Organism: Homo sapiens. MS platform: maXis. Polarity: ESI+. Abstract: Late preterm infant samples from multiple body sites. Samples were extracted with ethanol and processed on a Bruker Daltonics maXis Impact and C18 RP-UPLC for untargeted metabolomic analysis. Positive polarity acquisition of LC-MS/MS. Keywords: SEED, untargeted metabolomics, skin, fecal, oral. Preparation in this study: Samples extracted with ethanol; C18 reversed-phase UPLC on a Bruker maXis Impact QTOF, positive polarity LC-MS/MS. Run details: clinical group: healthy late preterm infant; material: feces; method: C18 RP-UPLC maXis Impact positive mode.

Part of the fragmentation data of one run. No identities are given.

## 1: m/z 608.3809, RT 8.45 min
mass <- c(89.0612, 117.0925, 125.0047, 133.0878, 169.0282, 323.0910, 367.1145, 375.2008, 411.1486, 445.3166, 455.1689, 471.3361, 489.3446, 490.3502, 499.1883, 505.3397, 515.3629, 533.3691, 534.3756, 543.2322, 551.3223, 577.3972, 587.2445, 595.3263, 605.3343, 605.4042, 606.4055, 608.3800)
y <- c(4, 6, 6, 6, 6, 6, 10, 4, 6, 8, 9, 5, 7, 4, 5, 4, 4, 7, 4, 4, 5, 8, 4, 4, 5, 7, 53, 100)

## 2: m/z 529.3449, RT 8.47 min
mass <- c(123.0816, 151.0776, 169.0275, 169.0535, 177.0569, 178.0591, 179.0711, 195.0657, 205.0528, 207.0654, 223.0613, 224.0657, 225.0768, 233.0516, 241.0728, 251.0573, 251.1321, 252.0609, 269.0677, 270.0726, 279.1250, 297.1360, 313.2344, 325.1345, 393.2028, 445.3130, 526.3799, 527.3934)
y <- c(4, 9, 4, 12, 42, 4, 24, 8, 14, 15, 81, 8, 5, 7, 18, 100, 5, 15, 23, 4, 8, 6, 8, 4, 17, 5, 6, 11)

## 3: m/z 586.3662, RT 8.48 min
mass <- c(85.1029, 89.0644, 115.0793, 125.0005, 133.0875, 169.0282, 177.1170, 323.0915, 367.1187, 401.2918, 411.1469, 445.3148, 446.3292, 455.1673, 456.1756, 471.3350, 489.3457, 490.3528, 507.2727, 515.3613, 533.3716, 543.2245, 558.0172, 559.3951, 577.4017, 583.3972, 584.3915, 586.3677)
y <- c(4, 4, 4, 7, 4, 6, 4, 7, 10, 6, 13, 4, 5, 8, 4, 5, 15, 7, 4, 7, 9, 6, 4, 4, 12, 22, 57, 100)

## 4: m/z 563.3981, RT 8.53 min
mass <- c(101.0610, 124.0510, 165.0901, 207.1014, 207.1375, 208.1033, 208.1408, 249.1482, 251.1268, 252.1325, 265.2567, 266.1510, 267.1582, 268.1635, 309.2814, 310.2834, 337.2387, 367.1182, 411.1469, 445.3160, 489.3438, 533.3750, 561.3932, 563.3965)
y <- c(4, 8, 21, 23, 100, 5, 15, 12, 27, 4, 5, 6, 22, 3, 35, 5, 3, 3, 3, 4, 4, 4, 3, 11)

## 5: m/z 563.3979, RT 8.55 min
mass <- c(124.0510, 165.0901, 207.1014, 207.1376, 208.1040, 208.1405, 247.2446, 249.1505, 251.1277, 252.1315, 265.2533, 266.1505, 267.1597, 309.2818, 310.2861, 337.2398, 445.3193, 561.3930, 563.3956)
y <- c(5, 17, 26, 100, 3, 13, 3, 10, 26, 4, 5, 7, 20, 39, 5, 3, 3, 3, 6)

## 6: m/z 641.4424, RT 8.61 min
mass <- c(85.1036, 87.0476, 99.0802, 117.0922, 133.0867, 157.1044, 169.0274, 175.1327, 186.1251, 233.1749, 297.2888, 305.1626, 313.2025, 337.1048, 371.2527, 389.2498, 429.2864, 447.3015, 505.3362, 563.3842, 621.4230, 637.9083, 638.3921, 638.9192, 639.3804, 639.4630, 641.4427)
y <- c(1, 1, 1, 3, 1, 2, 1, 2, 1, 2, 1, 1, 1, 1, 1, 1, 1, 1, 1, 1, 2, 1, 1, 1, 1, 1, 100)

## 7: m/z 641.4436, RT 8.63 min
mass <- c(117.0909, 125.0020, 157.1039, 169.0253, 175.1353, 177.1150, 186.1243, 233.1780, 255.1537, 283.2650, 313.1963, 325.2038, 331.2130, 371.2455, 389.2558, 447.2975, 448.2953, 505.3357, 529.3746, 563.3721, 603.4182, 621.4159, 622.4276, 637.9045, 638.4055, 639.3960, 639.4493, 641.4420)
y <- c(2, 1, 1, 1, 2, 1, 1, 1, 1, 1, 1, 1, 1, 1, 2, 2, 1, 2, 1, 1, 1, 1, 1, 1, 1, 1, 1, 100)

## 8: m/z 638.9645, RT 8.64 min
mass <- c(117.0932, 133.0866, 157.1204, 175.1345, 176.1355, 215.1430, 233.1756, 283.2665, 305.1605, 325.2039, 331.2126, 337.1066, 389.2532, 401.2940, 447.2990, 448.2983, 505.3443, 506.3391, 563.3784, 621.4238, 635.4324, 636.4355, 637.3920)
y <- c(100, 17, 26, 58, 18, 14, 40, 13, 15, 31, 26, 16, 36, 16, 34, 13, 39, 17, 34, 46, 61, 31, 91)

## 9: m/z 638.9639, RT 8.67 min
mass <- c(81.0730, 93.0725, 117.0915, 157.1250, 175.1364, 177.1196, 186.1256, 233.1794, 253.1555, 313.2031, 323.0871, 325.1997, 331.2130, 365.1390, 371.2386, 389.2581, 401.2938, 415.3079, 447.2956, 505.3415, 563.3795, 564.3797, 621.4312, 622.4191, 635.4406, 636.4360, 637.4016)
y <- c(16, 15, 59, 34, 26, 16, 17, 27, 14, 19, 16, 18, 15, 15, 15, 36, 16, 25, 30, 31, 26, 19, 21, 16, 63, 49, 100)

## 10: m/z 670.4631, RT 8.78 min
mass <- c(99.0826, 117.0946, 157.1259, 169.1245, 175.1339, 186.1249, 233.1785, 255.1658, 313.2054, 389.2593, 447.3012, 505.3419, 563.3807, 621.4225, 667.3994, 667.4498, 667.5174, 668.4292, 668.5192, 670.4637)
y <- c(1, 4, 1, 1, 2, 1, 1, 1, 2, 1, 2, 1, 1, 2, 2, 5, 8, 1, 5, 100)

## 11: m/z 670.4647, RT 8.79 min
mass <- c(117.0926, 118.0979, 157.1045, 175.1343, 177.1233, 186.1311, 233.1748, 313.2026, 331.2068, 389.2567, 390.2535, 447.3008, 487.3344, 505.3354, 561.3652, 563.3863, 621.4258, 622.4327, 666.4466, 667.4564, 667.5212, 667.8890, 668.3992, 668.4543, 668.5225, 670.4646)
y <- c(2, 1, 2, 2, 1, 1, 1, 1, 1, 2, 1, 2, 1, 1, 1, 1, 2, 1, 1, 3, 6, 1, 1, 1, 3, 100)

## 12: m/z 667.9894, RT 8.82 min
mass <- c(99.0816, 115.0770, 117.0918, 157.1057, 157.1268, 175.1348, 186.1259, 215.1492, 233.1768, 279.0636, 291.2209, 313.2024, 313.2340, 331.2145, 357.2628, 358.2661, 371.2536, 389.2563, 401.2921, 429.2806, 447.2950, 505.3393, 563.3811, 621.4238, 665.4446, 666.3730, 666.4478)
y <- c(10, 5, 26, 4, 6, 19, 9, 4, 11, 5, 5, 8, 10, 9, 18, 4, 4, 13, 6, 5, 15, 10, 9, 7, 100, 4, 33)

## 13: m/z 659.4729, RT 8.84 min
mass <- c(81.0334, 87.0454, 99.0817, 115.0767, 117.0924, 157.1059, 157.1232, 175.1342, 186.1259, 233.1768, 255.1602, 313.2004, 331.2130, 371.2443, 389.2544, 390.2576, 429.2901, 447.2996, 448.3043, 503.3224, 505.3387, 506.3440, 563.3839, 564.3911, 621.4258, 622.4327, 657.4185, 657.4726)
y <- c(10, 10, 27, 21, 100, 24, 34, 59, 21, 25, 14, 29, 37, 18, 59, 16, 14, 57, 17, 13, 48, 14, 41, 12, 39, 14, 11, 12)

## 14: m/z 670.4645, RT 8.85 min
mass <- c(117.0920, 157.1069, 157.1265, 175.1352, 186.1264, 215.1482, 233.1780, 255.1613, 278.9920, 313.2026, 331.2162, 371.2423, 389.2564, 390.2555, 407.2115, 408.2120, 447.2975, 505.3446, 543.2388, 563.3818, 617.3132, 621.4274, 622.4347, 667.4480, 667.5189, 668.4471, 668.5211, 670.4642)
y <- c(3, 1, 1, 2, 1, 1, 1, 1, 1, 1, 1, 1, 3, 1, 3, 1, 2, 1, 1, 1, 1, 2, 1, 2, 3, 1, 2, 100)

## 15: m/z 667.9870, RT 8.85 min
mass <- c(87.0463, 99.0826, 117.0927, 157.1080, 175.1344, 186.1268, 233.1772, 278.9921, 279.0605, 291.2213, 313.2035, 313.2405, 331.2163, 337.1093, 357.2650, 389.2556, 401.2887, 407.2109, 437.2301, 447.3002, 448.3035, 505.3399, 563.3821, 564.3846, 621.4323, 664.4868, 665.4433, 666.4459)
y <- c(4, 8, 30, 8, 16, 8, 11, 6, 7, 5, 5, 8, 8, 5, 22, 13, 6, 8, 9, 18, 6, 18, 12, 6, 13, 6, 100, 51)

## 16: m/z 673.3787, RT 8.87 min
mass <- c(407.2064, 669.9612, 670.4648, 670.9652, 671.4684, 673.3762)
y <- c(13, 4, 100, 69, 36, 29)

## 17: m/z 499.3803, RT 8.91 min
mass <- c(459.2669, 459.3274, 460.3314, 496.5759, 497.3730, 499.3803)
y <- c(3, 68, 19, 3, 10, 100)

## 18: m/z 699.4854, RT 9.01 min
mass <- c(81.0337, 115.0768, 117.0928, 157.1063, 175.1339, 177.1170, 184.0754, 186.1254, 233.1754, 311.2991, 313.2035, 331.2109, 371.2440, 389.2532, 390.2668, 447.2988, 505.3365, 506.3438, 561.3677, 563.3795, 564.3844, 621.4223, 679.4666, 699.4849)
y <- c(1, 1, 3, 1, 3, 1, 3, 1, 1, 1, 1, 1, 1, 2, 1, 2, 2, 1, 1, 2, 1, 1, 1, 100)

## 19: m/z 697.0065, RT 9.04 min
mass <- c(99.0814, 108.0875, 115.0769, 117.0924, 157.1044, 157.1229, 175.1342, 186.1255, 215.1480, 233.1745, 255.1565, 313.2003, 331.2105, 371.2452, 389.2549, 390.2521, 447.2974, 448.3038, 505.3405, 506.3388, 563.3783, 564.3912, 621.4249, 622.4288, 679.4598, 693.4592, 694.4647, 695.4724)
y <- c(20, 19, 18, 100, 34, 24, 57, 39, 12, 40, 14, 27, 24, 25, 52, 12, 64, 14, 48, 15, 44, 12, 36, 13, 21, 11, 14, 29)

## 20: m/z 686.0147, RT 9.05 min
mass <- c(87.0459, 99.0822, 115.0766, 117.0921, 157.1038, 157.1243, 175.1339, 186.1253, 233.1754, 255.1583, 313.2045, 331.2108, 371.2433, 389.2543, 390.2599, 445.2731, 447.2946, 448.2997, 503.3257, 505.3391, 506.3446, 561.3622, 563.3800, 564.3880, 621.4227, 677.4525, 679.4676, 680.4676)
y <- c(13, 14, 27, 100, 30, 31, 91, 15, 46, 14, 36, 31, 28, 75, 14, 16, 85, 24, 14, 58, 15, 16, 56, 14, 58, 14, 38, 14)

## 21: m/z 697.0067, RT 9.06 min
mass <- c(87.0472, 99.0806, 115.0769, 117.0923, 157.1026, 157.1242, 175.1337, 186.1253, 233.1764, 244.1660, 255.1603, 313.2023, 331.2086, 365.1334, 389.2533, 390.2580, 445.2794, 447.2971, 448.3018, 505.3401, 506.3475, 563.3801, 621.4255, 622.4243, 679.4637, 680.4758, 693.4669, 695.4805)
y <- c(10, 17, 16, 100, 19, 21, 48, 30, 24, 12, 12, 36, 27, 10, 64, 10, 12, 70, 15, 55, 13, 36, 39, 11, 24, 12, 16, 18)

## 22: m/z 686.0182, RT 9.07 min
mass <- c(87.0467, 108.0867, 115.0769, 117.0925, 157.1051, 157.1250, 175.1344, 186.1250, 233.1767, 255.1581, 291.2177, 313.2029, 331.2115, 371.2432, 389.2523, 429.2873, 447.2959, 448.2985, 487.3253, 503.3203, 505.3392, 506.3431, 561.3654, 563.3784, 621.4240, 622.4269, 679.4677, 683.9262)
y <- c(12, 14, 30, 100, 22, 23, 74, 16, 36, 24, 14, 16, 31, 16, 77, 12, 72, 19, 11, 12, 68, 18, 13, 41, 57, 11, 46, 12)

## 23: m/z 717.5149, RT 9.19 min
mass <- c(81.0331, 87.0460, 99.0821, 108.0880, 115.0769, 117.0920, 157.1056, 157.1231, 175.1350, 186.1259, 233.1755, 313.2007, 331.2125, 371.2421, 389.2525, 390.2577, 447.2984, 448.2985, 505.3389, 506.3421, 561.3717, 563.3826, 564.3876, 621.4265, 622.4243, 677.4507, 679.4658, 680.4714)
y <- c(16, 18, 11, 13, 14, 100, 16, 21, 67, 23, 28, 21, 21, 14, 54, 10, 45, 22, 51, 16, 10, 36, 14, 33, 13, 11, 25, 12)

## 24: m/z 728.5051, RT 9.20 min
mass <- c(81.0336, 99.0810, 117.0919, 157.1042, 175.1333, 184.0745, 186.1249, 215.1476, 233.1763, 244.1702, 313.2000, 331.2119, 337.1065, 371.2434, 389.2568, 447.2944, 505.3410, 563.3782, 621.4255, 622.4319, 679.4669, 724.9760, 725.4859, 725.8373, 725.9783, 726.1734, 726.5009, 728.5054)
y <- c(1, 1, 4, 1, 2, 1, 2, 1, 1, 1, 1, 1, 1, 1, 2, 2, 3, 2, 2, 1, 1, 4, 5, 1, 1, 1, 2, 100)

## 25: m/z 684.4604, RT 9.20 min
mass <- c(87.0454, 99.0824, 117.0934, 203.1361, 295.0125, 313.0255, 337.1090, 338.1106, 339.1115, 341.1949, 365.1394, 366.1418, 367.1440, 447.3033, 505.3416, 506.3423, 563.3755, 621.4276, 632.4401, 661.4534, 661.9553, 662.4748, 679.4672, 680.4515, 680.9512, 681.4476, 681.9501, 684.4598)
y <- c(3, 1, 1, 1, 2, 1, 2, 2, 2, 1, 3, 3, 4, 1, 1, 1, 2, 2, 1, 4, 3, 1, 1, 1, 7, 5, 3, 100)

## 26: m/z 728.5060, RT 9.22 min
mass <- c(81.0316, 99.0819, 117.0923, 157.1047, 175.1337, 184.0740, 186.1246, 233.1777, 255.1597, 313.2000, 331.2097, 371.2448, 389.2537, 447.2963, 448.3014, 505.3398, 506.3437, 563.3815, 564.3832, 621.4237, 679.4593, 680.4703, 724.9763, 725.4895, 725.8358, 725.9784, 726.1752, 728.5053)
y <- c(1, 1, 3, 2, 2, 1, 2, 1, 1, 1, 1, 1, 3, 3, 1, 2, 1, 2, 1, 2, 2, 1, 2, 2, 1, 1, 1, 100)

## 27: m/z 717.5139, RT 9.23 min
mass <- c(81.0336, 99.0820, 108.0876, 115.0770, 117.0925, 157.1055, 157.1226, 175.1341, 186.1255, 233.1755, 313.1994, 331.2128, 371.2403, 389.2549, 390.2592, 429.2861, 447.2957, 448.2996, 503.3214, 505.3390, 506.3399, 563.3814, 564.3865, 619.4067, 621.4237, 622.4233, 679.4645, 680.4697)
y <- c(17, 27, 14, 28, 100, 41, 29, 91, 38, 47, 25, 32, 16, 85, 16, 13, 98, 16, 16, 75, 24, 69, 18, 13, 45, 16, 47, 15)

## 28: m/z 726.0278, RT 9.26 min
mass <- c(99.0816, 115.0730, 117.0916, 157.1045, 157.1215, 175.1346, 186.1258, 215.1452, 233.1765, 291.2232, 313.1998, 331.2135, 337.1073, 371.2433, 389.2530, 447.2960, 448.2994, 505.3362, 506.3447, 563.3823, 621.4219, 622.4267, 679.4644, 680.4688, 723.3929, 723.4817, 724.4068, 724.4781)
y <- c(31, 15, 98, 54, 38, 69, 67, 21, 49, 15, 34, 43, 41, 24, 87, 100, 19, 74, 31, 65, 47, 16, 50, 24, 56, 50, 23, 78)

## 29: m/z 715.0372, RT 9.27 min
mass <- c(81.0336, 99.0832, 115.0770, 117.0922, 157.1072, 157.1233, 175.1337, 233.1770, 255.1580, 313.1993, 331.2114, 337.1075, 371.2448, 389.2527, 390.2598, 429.2864, 445.2828, 447.2954, 448.3020, 505.3372, 545.3694, 561.3629, 563.3828, 564.3868, 621.4208, 622.4259, 679.4672, 680.4666)
y <- c(12, 20, 37, 100, 18, 28, 70, 31, 11, 30, 31, 12, 17, 74, 12, 14, 10, 66, 11, 67, 11, 10, 41, 15, 46, 14, 39, 11)

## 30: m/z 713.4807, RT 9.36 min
mass <- c(87.0454, 99.0820, 108.0863, 115.0770, 117.0922, 157.1229, 175.1338, 200.1240, 203.1288, 233.1748, 313.2054, 337.1081, 387.2363, 389.2542, 417.2555, 447.2943, 475.2973, 505.3363, 533.3337, 563.3790, 621.4248, 679.4609, 690.4763, 690.9801, 691.4800, 710.4208, 711.4272, 713.4815)
y <- c(4, 1, 2, 3, 3, 2, 2, 1, 1, 1, 1, 1, 1, 1, 1, 2, 1, 1, 1, 1, 2, 1, 2, 2, 1, 3, 1, 100)

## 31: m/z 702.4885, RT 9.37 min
mass <- c(87.0460, 99.0806, 115.0769, 117.0919, 157.1227, 175.1326, 184.0737, 197.1192, 200.1237, 203.1303, 255.1580, 261.1718, 337.1087, 341.1994, 359.2096, 365.1390, 399.2385, 417.2479, 418.2542, 423.2047, 457.2787, 473.2746, 475.2913, 533.3348, 621.4203, 649.4170, 699.4860, 699.9803)
y <- c(93, 22, 18, 24, 26, 10, 46, 9, 11, 25, 16, 9, 12, 13, 16, 100, 12, 32, 11, 8, 12, 9, 25, 20, 12, 12, 18, 12)

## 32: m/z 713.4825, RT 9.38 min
mass <- c(87.0454, 99.0823, 115.0766, 117.0917, 157.1036, 157.1233, 175.1364, 200.1212, 233.1780, 261.1753, 313.2055, 337.1076, 389.2530, 417.2477, 447.2969, 475.2914, 505.3418, 533.3362, 563.3846, 621.4244, 622.4250, 679.4662, 680.4766, 690.4803, 690.9833, 691.4833, 710.4406, 713.4814)
y <- c(4, 1, 1, 2, 1, 1, 1, 1, 2, 1, 1, 2, 2, 1, 2, 1, 2, 1, 2, 2, 1, 2, 1, 3, 2, 1, 1, 100)

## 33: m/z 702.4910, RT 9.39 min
mass <- c(87.0453, 99.0813, 115.0759, 117.0915, 145.0869, 157.1237, 175.1356, 184.0749, 203.1291, 233.1747, 337.1095, 341.1936, 359.2080, 365.1379, 389.2548, 417.2493, 457.2842, 475.2904, 476.2953, 505.3337, 533.3300, 534.3374, 591.3713, 621.4213, 649.4138, 699.4868, 699.9872, 700.4700)
y <- c(90, 11, 9, 10, 9, 17, 23, 50, 19, 13, 12, 19, 9, 100, 10, 29, 7, 26, 11, 8, 10, 7, 11, 8, 9, 20, 7, 7)

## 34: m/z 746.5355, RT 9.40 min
mass <- c(81.0322, 99.0818, 115.0770, 117.0924, 157.1047, 157.1242, 175.1345, 186.1259, 233.1767, 291.2192, 313.1990, 331.2141, 371.2420, 389.2537, 390.2580, 447.2950, 448.2975, 505.3401, 506.3484, 563.3808, 564.3830, 619.4039, 621.4202, 622.4277, 679.4656, 680.4720, 737.5089, 738.5105)
y <- c(16, 25, 24, 100, 28, 34, 75, 43, 37, 16, 19, 27, 13, 78, 12, 69, 19, 70, 18, 45, 16, 12, 41, 20, 46, 15, 29, 12)

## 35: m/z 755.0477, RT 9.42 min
mass <- c(81.0322, 99.0819, 115.0774, 117.0926, 157.1060, 157.1225, 175.1334, 184.0746, 186.1258, 215.1451, 233.1766, 244.1684, 313.2016, 331.2105, 371.2462, 389.2525, 429.2835, 447.2952, 448.3017, 505.3380, 506.3449, 563.3826, 564.3849, 621.4242, 679.4668, 680.4702, 737.5087, 738.5127)
y <- c(18, 26, 25, 99, 35, 54, 80, 58, 50, 35, 56, 19, 27, 39, 23, 94, 20, 100, 31, 80, 29, 69, 26, 57, 65, 24, 45, 18)

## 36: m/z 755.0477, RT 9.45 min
mass <- c(99.0818, 115.0772, 117.0916, 157.1056, 175.1335, 184.0734, 186.1245, 215.1483, 233.1758, 291.2185, 313.1991, 331.2104, 371.2450, 389.2550, 390.2543, 447.2968, 448.2972, 505.3383, 506.3401, 561.3652, 563.3773, 564.3864, 621.4225, 622.4269, 679.4641, 680.4766, 737.5096, 738.5132)
y <- c(21, 19, 100, 47, 80, 61, 51, 30, 48, 26, 31, 40, 18, 95, 20, 98, 28, 89, 23, 20, 86, 30, 64, 27, 55, 18, 47, 26)

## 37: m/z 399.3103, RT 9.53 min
mass <- c(115.9650, 117.9608, 133.9739, 399.3112)
y <- c(11, 8, 5, 100)

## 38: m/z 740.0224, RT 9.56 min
mass <- c(87.0454, 99.0823, 115.0768, 117.0919, 157.1261, 175.1342, 200.1245, 203.1278, 261.1751, 331.2079, 337.1108, 365.1375, 389.2554, 417.2493, 447.2837, 475.2924, 505.3344, 533.3340, 563.3799, 621.4188, 622.4365, 679.4597, 680.4599, 719.4983, 719.9980, 720.5062, 737.5044, 738.5106)
y <- c(100, 21, 16, 42, 29, 27, 18, 12, 17, 12, 30, 17, 24, 23, 13, 16, 23, 15, 35, 24, 14, 25, 13, 26, 20, 13, 38, 14)

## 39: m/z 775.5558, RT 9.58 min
mass <- c(99.0818, 108.0872, 115.0760, 117.0916, 157.1048, 157.1228, 175.1343, 186.1255, 233.1751, 255.1580, 291.2204, 313.1999, 331.2111, 337.1079, 371.2415, 389.2536, 390.2570, 447.2929, 448.2961, 505.3388, 561.3616, 563.3795, 564.3894, 621.4225, 622.4260, 679.4632, 737.5078, 738.5175)
y <- c(33, 17, 24, 100, 34, 45, 83, 45, 51, 14, 21, 29, 31, 15, 17, 63, 16, 78, 22, 55, 16, 64, 22, 47, 24, 42, 45, 15)

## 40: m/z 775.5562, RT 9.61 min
mass <- c(87.0458, 99.0813, 108.0871, 115.0756, 117.0923, 157.1053, 157.1226, 175.1341, 186.1250, 233.1757, 291.2185, 313.2003, 331.2129, 371.2421, 389.2532, 390.2580, 447.2963, 448.3012, 505.3391, 506.3409, 563.3802, 564.3820, 621.4233, 622.4298, 679.4644, 680.4667, 737.5089, 738.5084)
y <- c(15, 25, 19, 27, 100, 32, 34, 89, 34, 44, 18, 22, 33, 18, 77, 21, 85, 25, 91, 16, 71, 19, 67, 19, 38, 19, 47, 18)

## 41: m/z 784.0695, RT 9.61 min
mass <- c(99.0817, 115.0760, 117.0922, 157.1038, 157.1243, 175.1341, 184.0745, 186.1254, 215.1474, 233.1750, 244.1707, 273.1880, 291.2186, 313.2012, 331.2092, 371.2353, 389.2537, 447.2931, 448.3018, 505.3374, 563.3796, 564.3798, 621.4214, 622.4214, 679.4657, 680.4675, 737.5105, 738.5142)
y <- c(26, 26, 100, 41, 39, 73, 29, 55, 22, 63, 23, 15, 16, 21, 22, 19, 47, 76, 28, 78, 75, 18, 72, 15, 54, 23, 34, 26)

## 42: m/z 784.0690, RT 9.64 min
mass <- c(99.0813, 108.0872, 115.0769, 117.0915, 157.1059, 175.1339, 184.0757, 186.1253, 215.1446, 233.1764, 244.1673, 291.2200, 313.2019, 331.2122, 371.2386, 389.2517, 447.2945, 448.2982, 505.3369, 506.3400, 563.3796, 564.3808, 621.4203, 622.4252, 679.4637, 680.4630, 737.5057, 738.5106)
y <- c(27, 18, 26, 100, 43, 71, 25, 58, 25, 43, 19, 20, 24, 22, 16, 68, 74, 22, 73, 26, 79, 20, 57, 21, 59, 16, 35, 16)

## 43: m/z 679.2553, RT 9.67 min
mass <- c(337.1073, 338.1094, 365.1378, 366.1415, 367.1447)
y <- c(45, 11, 100, 21, 3)

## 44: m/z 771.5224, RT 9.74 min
mass <- c(87.0459, 99.0808, 115.0750, 117.0925, 157.1223, 175.1336, 186.1245, 200.1220, 203.1279, 233.1752, 313.2015, 331.2139, 337.1066, 341.1949, 389.2516, 417.2518, 447.3008, 475.2950, 505.3360, 563.3799, 621.4238, 679.4623, 680.4628, 737.5098, 738.5067, 748.5177, 749.0254, 771.5227)
y <- c(3, 2, 3, 4, 3, 4, 2, 2, 1, 2, 1, 1, 1, 1, 3, 2, 3, 2, 3, 4, 3, 3, 1, 3, 2, 1, 1, 100)

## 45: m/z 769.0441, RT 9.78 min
mass <- c(87.0450, 99.0830, 115.0760, 117.0918, 157.1213, 175.1327, 197.1181, 200.1215, 203.1326, 215.1448, 233.1762, 319.2106, 337.1057, 341.1919, 417.2503, 447.2915, 475.2956, 533.3282, 591.3973, 621.4211, 650.4257, 679.4638, 737.5104, 748.5197, 749.0303, 766.5172, 767.0125, 767.5149)
y <- c(100, 54, 39, 74, 44, 33, 31, 67, 44, 26, 31, 26, 68, 42, 40, 33, 35, 34, 28, 61, 32, 45, 32, 50, 35, 27, 27, 26)

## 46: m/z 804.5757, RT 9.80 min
mass <- c(99.0816, 108.0877, 115.0759, 117.0925, 157.1039, 157.1241, 175.1339, 186.1257, 215.1513, 233.1748, 313.2002, 331.2103, 389.2523, 390.2617, 447.2957, 448.2990, 505.3371, 506.3425, 563.3796, 564.3832, 621.4239, 622.4235, 679.4601, 680.4691, 737.5043, 795.5449, 796.5565, 802.8945)
y <- c(24, 16, 34, 100, 35, 35, 96, 50, 16, 60, 20, 30, 77, 17, 81, 20, 73, 19, 81, 19, 60, 23, 57, 28, 52, 38, 22, 64)

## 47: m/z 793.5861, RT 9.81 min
mass <- c(59.0548, 79.0691, 87.0449, 99.0817, 101.0980, 108.0864, 115.0761, 116.0798, 117.0921, 118.0950, 137.1083, 157.1241, 159.1386, 166.1280, 175.1338, 176.1385, 195.1511, 215.1566, 233.1756, 234.1767, 251.1828, 291.2200, 309.2290, 367.2714, 409.2733, 425.3145, 438.2916, 612.4177)
y <- c(8, 8, 43, 44, 13, 85, 68, 8, 94, 12, 36, 44, 10, 21, 100, 8, 10, 10, 63, 8, 10, 12, 12, 13, 9, 10, 18, 10)

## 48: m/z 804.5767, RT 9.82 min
mass <- c(99.0812, 108.0864, 115.0761, 117.0918, 157.1041, 157.1234, 175.1336, 186.1244, 215.1485, 233.1750, 313.1997, 331.2131, 371.2442, 389.2526, 447.2957, 448.2971, 505.3370, 506.3437, 563.3781, 564.3820, 621.4247, 622.4235, 679.4644, 680.4678, 737.5070, 738.5109, 795.5479, 802.8957)
y <- c(31, 26, 41, 100, 35, 34, 98, 52, 21, 55, 35, 26, 25, 75, 91, 23, 93, 29, 75, 20, 67, 21, 63, 26, 45, 20, 36, 48)

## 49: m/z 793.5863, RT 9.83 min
mass <- c(79.0680, 87.0459, 97.0667, 99.0811, 101.0977, 108.0874, 115.0765, 117.0920, 118.0964, 137.1079, 157.1226, 158.1249, 166.1289, 173.1190, 175.1338, 176.1356, 195.1526, 204.1573, 231.1584, 233.1748, 251.1842, 291.2193, 309.2283, 367.2712, 409.2700, 425.3130, 438.2921, 483.3543)
y <- c(7, 44, 8, 26, 8, 91, 43, 92, 12, 36, 45, 7, 27, 10, 100, 11, 7, 10, 7, 39, 8, 21, 11, 12, 7, 10, 8, 7)

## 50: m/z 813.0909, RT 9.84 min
mass <- c(99.0808, 115.0770, 117.0912, 157.1038, 157.1216, 175.1343, 186.1250, 215.1475, 233.1749, 273.1908, 313.2001, 331.2114, 389.2539, 447.2946, 448.3003, 505.3369, 506.3422, 561.3652, 563.3780, 564.3873, 621.4207, 622.4242, 679.4612, 680.4662, 737.5070, 738.5101, 795.5518, 796.5511)
y <- c(28, 29, 100, 57, 36, 82, 67, 42, 60, 18, 32, 46, 72, 93, 24, 87, 34, 18, 96, 33, 91, 44, 75, 24, 61, 27, 58, 22)

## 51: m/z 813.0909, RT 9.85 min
mass <- c(99.0822, 115.0757, 117.0918, 157.1046, 157.1220, 175.1338, 186.1249, 215.1467, 233.1763, 244.1691, 313.1969, 331.2102, 371.2438, 389.2543, 447.2953, 448.2941, 505.3380, 506.3424, 563.3779, 564.3831, 621.4213, 622.4265, 679.4626, 680.4675, 737.5076, 738.5101, 795.5476, 796.5549)
y <- c(27, 39, 100, 52, 32, 85, 57, 50, 64, 27, 24, 33, 19, 95, 97, 29, 97, 22, 84, 26, 91, 36, 84, 27, 57, 28, 45, 19)
